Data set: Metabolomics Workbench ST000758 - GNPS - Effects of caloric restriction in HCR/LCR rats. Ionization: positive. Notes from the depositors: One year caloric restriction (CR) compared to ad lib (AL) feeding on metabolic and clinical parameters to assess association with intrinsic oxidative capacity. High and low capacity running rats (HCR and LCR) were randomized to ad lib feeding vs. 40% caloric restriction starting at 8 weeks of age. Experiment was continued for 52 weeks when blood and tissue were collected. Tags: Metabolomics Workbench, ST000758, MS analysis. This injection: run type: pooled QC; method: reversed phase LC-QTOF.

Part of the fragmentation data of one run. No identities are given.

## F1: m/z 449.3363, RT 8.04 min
'59.0636','514';
'420.3248','126';
'449.3375','999'

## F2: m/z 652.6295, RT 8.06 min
'59.0638','129';
'339.2852','144';
'339.3090','49';
'353.2752','50';
'355.2848','392';
'355.3136','33';
'379.2812','326';
'381.3011','77';
'407.3188','177';
'435.3426','234';
'547.4512','62';
'547.4764','258';
'575.4927','85';
'575.5207','63';
'603.5345','292';
'617.5406','197';
'634.6119','67';
'652.6373','999'

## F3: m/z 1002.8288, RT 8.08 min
'149.0226','160';
'167.0323','38';
'261.1490','35';
'279.1585','65';
'313.2737','84';
'391.2836','999';
'577.5150','989';
'595.5292','70';
'612.5535','426';
'1002.8291','213'

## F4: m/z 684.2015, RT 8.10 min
'73.0483','12';
'147.0646','13';
'207.0318','24';
'221.0839','72';
'225.0425','16';
'266.9983','28';
'281.0502','44';
'295.1014','18';
'341.0177','229';
'355.0697','172';
'359.0282','46';
'400.9846','32';
'429.0881','398';
'489.0562','17';
'684.1992','999'

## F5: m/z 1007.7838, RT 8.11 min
'413.2661','655';
'617.5073','999';
'617.5615','39';
'947.6710','40';
'1007.7872','659'

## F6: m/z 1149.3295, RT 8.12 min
'281.0455','180';
'341.0211','170';
'355.0733','289';
'356.0712','87';
'357.0734','87';
'371.1046','200';
'372.1000','104';
'429.0840','527';
'431.0665','223';
'528.5096','106';
'617.4999','248';
'617.5155','267';
'618.5150','695';
'643.5021','117';
'826.1646','397';
'838.6452','89';
'1114.2839','490';
'1149.3419','999'

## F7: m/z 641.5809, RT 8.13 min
'339.2867','47';
'340.2904','85';
'341.2956','106';
'342.3038','68';
'604.5347','61';
'605.5375','40';
'606.5430','999';
'624.5689','47';
'641.5801','270'

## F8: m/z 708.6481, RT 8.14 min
'88.0796','52';
'88.1127','639';
'565.3510','44';
'603.5932','53';
'643.5087','31';
'648.4518','31';
'651.1917','94';
'667.2197','215';
'667.2388','77';
'667.2581','183';
'691.4672','49';
'708.6420','999'

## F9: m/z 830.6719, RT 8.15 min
'184.0733','119';
'264.2708','38';
'632.6308','47';
'650.6409','403';
'668.6511','999';
'795.6611','36'

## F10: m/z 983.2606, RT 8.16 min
'337.2519','40';
'356.0716','52';
'371.0961','79';
'372.1147','63';
'430.1137','45';
'445.1284','65';
'645.5367','56';
'772.0807','137';
'785.0804','61';
'786.1169','61';
'802.1462','62';
'802.1651','78';
'860.1225','187';
'860.1594','316';
'875.1896','81';
'876.1676','92';
'876.1858','338';
'983.2549','999'

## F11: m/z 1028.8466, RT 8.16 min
'149.0230','90';
'279.1592','58';
'339.2889','114';
'341.3027','33';
'391.2836','754';
'603.5317','999';
'621.5440','72';
'638.5690','713';
'1028.8369','136'

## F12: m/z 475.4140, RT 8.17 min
'107.0512','590';
'121.0644','53';
'149.0605','981';
'163.1096','223';
'167.0678','334';
'167.0824','62';
'205.1249','233';
'222.8037','72';
'222.9101','54';
'227.1876','109';
'307.1097','63';
'359.3374','46';
'363.1654','46';
'363.1829','69';
'419.3502','999';
'419.3784','49';
'475.4146','495'

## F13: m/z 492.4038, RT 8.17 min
'60.0858','55';
'102.1288','999';
'107.0512','74';
'149.0575','110';
'167.0699','126';
'251.0483','63';
'307.1124','239';
'363.1738','380';
'419.2185','65';
'419.3546','364';
'475.2997','355';
'475.4178','406';
'492.4007','440'

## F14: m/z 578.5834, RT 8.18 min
'71.0951','11';
'266.2849','263';
'284.2986','49';
'312.3347','75';
'314.2755','12';
'419.3486','13';
'537.4935','23';
'560.5732','255';
'561.4896','31';
'578.5837','999'

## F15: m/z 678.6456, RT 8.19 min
'59.0632','91';
'263.2287','30';
'337.2841','101';
'379.2872','178';
'381.3048','527';
'383.3151','411';
'517.4092','374';
'545.4510','128';
'573.4755','87';
'573.4991','87';
'601.5162','134';
'601.5389','90';
'618.1884','227';
'660.6105','47';
'661.4705','47';
'661.5491','822';
'661.6369','211';
'678.6467','999'

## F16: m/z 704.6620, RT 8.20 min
'59.0629','120';
'59.0723','36';
'184.0747','279';
'185.0819','172';
'369.3467','30';
'370.3605','122';
'704.6673','999'

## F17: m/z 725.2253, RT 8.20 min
'59.0628','60';
'195.0354','44';
'335.1229','286';
'643.5118','595';
'665.5131','242';
'725.2321','999'

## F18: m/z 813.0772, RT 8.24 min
'86.0953','35';
'184.0724','999';
'185.0782','50';
'264.2685','43';
'265.2735','38';
'554.4538','30';
'632.6192','116';
'634.6332','36';
'650.6430','130';
'778.5891','36';
'787.6137','111';
'809.5814','51';
'809.6532','61';
'810.5888','43';
'810.6796','49'

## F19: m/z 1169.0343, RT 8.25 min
'339.2873','79';
'419.3522','145';
'475.4157','283';
'548.5015','403';
'603.5302','999';
'621.3030','31';
'621.3214','66';
'621.5374','82';
'638.5684','732';
'815.6904','31';
'837.6870','78';
'838.6803','237';
'838.7053','102';
'1169.0229','78'

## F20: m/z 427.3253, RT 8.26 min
'136.9332','87';
'162.9491','133';
'418.3207','382';
'427.3258','999'

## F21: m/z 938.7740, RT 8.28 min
'149.0227','131';
'167.0323','40';
'167.0693','35';
'261.1483','32';
'279.1595','60';
'391.2815','999';
'408.3076','52';
'419.3511','212';
'475.4131','336';
'531.4766','83';
'548.5015','501';
'880.6987','150';
'938.7769','330'

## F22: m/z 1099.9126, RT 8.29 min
'553.4616','38';
'569.3727','59';
'569.4307','902';
'815.6945','114';
'816.7016','45';
'821.6958','34';
'834.6714','999';
'835.1731','302';
'837.6894','57';
'838.6669','45';
'995.6434','37';
'1039.5920','57';
'1099.9124','103'

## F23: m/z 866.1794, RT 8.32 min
'184.0751','22';
'614.6163','29';
'632.6396','18';
'695.6277','20';
'771.3353','16';
'794.5839','16';
'834.6713','39';
'835.1703','22';
'835.6610','13';
'836.1757','31';
'836.6357','22';
'836.6806','11';
'837.1549','13';
'837.6625','11';
'837.7022','13';
'838.6854','13';
'853.6727','17';
'866.1721','999'

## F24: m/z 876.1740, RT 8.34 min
'184.0730','582';
'185.0747','32';
'556.3455','32';
'630.4747','38';
'654.6076','31';
'692.5938','37';
'778.5878','33';
'778.6200','52';
'779.6089','53';
'816.5945','319';
'816.7018','80';
'817.6126','56';
'817.7007','999';
'837.6807','214';
'838.6806','146';
'845.6655','73';
'846.1599','199';
'876.1733','453'

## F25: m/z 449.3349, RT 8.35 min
'59.0636','833';
'287.2169','25';
'419.3307','46';
'449.3386','999'

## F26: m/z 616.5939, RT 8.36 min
'88.1150','50';
'102.1267','10';
'250.2525','58';
'262.2531','219';
'264.2676','23';
'280.2619','22';
'314.2717','13';
'314.2906','10';
'315.2659','8';
'315.2847','15';
'328.2834','16';
'329.2923','29';
'342.3062','27';
'498.1814','13';
'557.1730','43';
'581.5482','89';
'598.5940','104';
'616.6002','999'

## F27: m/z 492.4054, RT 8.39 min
'102.1286','999';
'251.0423','109';
'307.1157','94';
'363.1754','289';
'419.2310','140';
'475.1829','60';
'475.2882','167';
'475.3025','326';
'492.4005','542'

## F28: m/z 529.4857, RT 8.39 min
'147.0435','450';
'165.0544','696';
'203.1060','303';
'221.1174','792';
'259.1682','999';
'277.1779','165';
'473.3963','421'

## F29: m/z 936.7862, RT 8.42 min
'149.0239','30';
'184.0734','61';
'391.2834','270';
'529.4587','198';
'546.4891','36';
'878.6932','999';
'883.7632','43'

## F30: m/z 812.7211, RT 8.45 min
'184.0733','53';
'264.2680','222';
'614.6205','114';
'632.6312','428';
'650.6428','52';
'794.6835','999'
